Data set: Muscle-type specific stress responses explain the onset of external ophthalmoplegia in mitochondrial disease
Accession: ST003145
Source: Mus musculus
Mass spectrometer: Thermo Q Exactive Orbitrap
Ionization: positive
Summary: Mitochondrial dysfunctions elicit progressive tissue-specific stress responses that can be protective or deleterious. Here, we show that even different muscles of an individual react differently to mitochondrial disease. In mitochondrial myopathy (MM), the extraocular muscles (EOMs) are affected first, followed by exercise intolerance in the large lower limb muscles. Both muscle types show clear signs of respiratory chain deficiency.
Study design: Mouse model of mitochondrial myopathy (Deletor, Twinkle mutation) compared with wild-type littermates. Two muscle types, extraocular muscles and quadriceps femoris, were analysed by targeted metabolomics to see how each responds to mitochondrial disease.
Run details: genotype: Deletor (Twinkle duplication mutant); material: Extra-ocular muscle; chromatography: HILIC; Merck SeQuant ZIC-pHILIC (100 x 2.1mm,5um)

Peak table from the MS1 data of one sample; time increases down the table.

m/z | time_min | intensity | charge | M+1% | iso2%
55.673 | 10.60 | 1.0e6 | - | - | -
705.613 | 10.60 | 1.0e6 | 1 | 70 | -
697.601 | 10.60 | 9.8e5 | 2 | 115 | -
454.094 | 10.60 | 9.5e5 | - | - | -
284.106 | 10.60 | 9.4e5 | - | - | -
704.123 | 10.60 | 4.9e5 | - | - | -
420.041 | 10.60 | 3.4e5 | - | - | -
110.007 | 10.60 | 3.2e5 | - | - | -
634.593 | 10.62 | 1.8e6 | 1 | 54 | -
136.022 | 10.62 | 7.4e5 | - | - | -
98.984 | 10.62 | 7.3e5 | - | - | -
515.213 | 10.62 | 6.3e5 | - | - | -
58.064 | 10.62 | 4.6e5 | - | - | -
258.550 | 10.62 | 4.3e5 | - | - | -
630.072 | 10.62 | 3.5e5 | - | - | -
57.564 | 10.62 | 2.8e5 | - | - | -
258.128 | 10.64 | 2.0e6 | - | - | -
295.026 | 10.64 | 1.1e6 | - | - | -
258.223 | 10.64 | 9.9e5 | - | - | -
258.078 | 10.64 | 7.3e5 | - | - | -
752.096 | 10.64 | 6.6e5 | - | - | -
687.096 | 10.64 | 5.7e5 | - | - | -
59.073 | 10.64 | 4.3e5 | - | - | -
697.100 | 10.66 | 1.7e6 | 1 | 67 | -
645.102 | 10.66 | 9.1e5 | - | - | -
312.053 | 10.66 | 6.5e5 | - | - | -
383.124 | 10.66 | 6.0e5 | - | - | -
62.758 | 10.66 | 2.2e5 | - | - | -
126.013 | 10.68 | 9.2e5 | - | - | -
252.035 | 10.68 | 9.0e5 | - | - | -
768.621 | 10.68 | 8.7e5 | - | - | -
126.060 | 10.71 | 8.8e5 | - | - | -
127.028 | 10.73 | 7.9e5 | - | - | -
590.112 | 10.77 | 1.6e6 | - | - | -
433.105 | 10.77 | 1.5e6 | - | - | -
343.164 | 10.77 | 8.5e5 | - | - | -
638.189 | 10.79 | 1.8e6 | - | - | -
382.105 | 10.81 | 1.6e6 | - | - | -
91.668 | 10.87 | 6.2e5 | - | - | -
57.045 | 10.89 | 2.0e6 | - | - | -
656.353 | 10.89 | 1.6e6 | - | - | -
58.364 | 10.89 | 6.4e5 | - | - | -
57.691 | 10.89 | 4.9e5 | - | - | -
534.229 | 10.93 | 1.3e6 | - | - | -
528.174 | 10.93 | 8.1e5 | - | - | -
361.165 | 10.95 | 2.0e6 | - | - | -
115.050 | 10.95 | 1.4e6 | - | - | -
101.071 | 11.00 | 1.3e6 | - | - | -
148.073 | 11.00 | 1.1e6 | - | - | -
110.027 | 11.02 | 1.6e6 | - | - | -
129.066 | 11.04 | 1.5e6 | - | - | -
171.076 | 11.06 | 1.4e6 | - | - | -
186.106 | 11.06 | 1.2e6 | - | - | -
61.040 | 11.06 | 6.1e5 | - | - | -
273.075 | 11.08 | 1.4e6 | - | - | -
343.164 | 11.10 | 2.0e6 | - | - | -
69.045 | 11.12 | 5.8e5 | - | - | -
315.142 | 11.14 | 1.9e6 | - | - | -
100.076 | 11.16 | 4.9e5 | - | - | -
72.081 | 11.18 | 5.2e5 | - | - | -
274.068 | 11.18 | 4.7e5 | - | - | -
347.132 | 11.20 | 4.2e5 | - | - | -
131.956 | 11.22 | 1.2e6 | - | - | -
245.113 | 11.22 | 6.3e5 | - | - | -
72.055 | 11.24 | 2.0e6 | - | - | -
406.202 | 11.24 | 1.4e6 | 1 | 22 | -
202.180 | 11.24 | 1.2e6 | - | - | -
143.049 | 11.24 | 1.1e6 | - | - | -
116.107 | 11.24 | 8.6e5 | - | - | -
116.071 | 11.24 | 6.5e5 | - | - | -
358.183 | 11.24 | 6.2e5 | - | - | -
195.123 | 11.24 | 5.7e5 | - | - | -
139.018 | 11.26 | 1.2e6 | - | - | -
120.066 | 11.26 | 5.7e5 | - | - | -
198.053 | 11.27 | 1.1e6 | - | - | -
228.111 | 11.27 | 7.9e5 | - | - | -
209.103 | 11.27 | 4.3e5 | - | - | -
60.081 | 11.29 | 1.7e6 | - | - | -
132.102 | 11.29 | 1.2e6 | - | - | -
181.108 | 11.29 | 1.1e6 | - | - | -
198.087 | 11.29 | 7.8e5 | - | - | -
194.118 | 11.29 | 5.9e5 | - | - | -
149.081 | 11.29 | 5.4e5 | - | - | -
69.034 | 11.29 | 5.2e5 | - | - | -
399.127 | 11.31 | 4.7e5 | - | - | -
315.158 | 11.33 | 4.9e5 | - | - | -
164.082 | 11.33 | 3.0e5 | - | - | -
128.071 | 11.35 | 6.5e5 | - | - | -
116.034 | 11.35 | 5.8e5 | - | - | -
327.008 | 11.35 | 4.6e5 | - | - | -
80.049 | 11.35 | 3.1e5 | - | - | -
222.112 | 11.35 | 2.8e5 | - | - | -
68.050 | 11.35 | 2.4e5 | - | - | -
306.058 | 11.37 | 1.7e6 | - | - | -
88.039 | 11.37 | 1.4e6 | - | - | -
140.011 | 11.37 | 1.4e6 | - | - | -
69.034 | 11.37 | 1.3e6 | - | - | -
123.055 | 11.37 | 1.1e6 | - | - | -
81.045 | 11.37 | 5.4e5 | - | - | -
100.112 | 11.37 | 4.7e5 | - | - | -
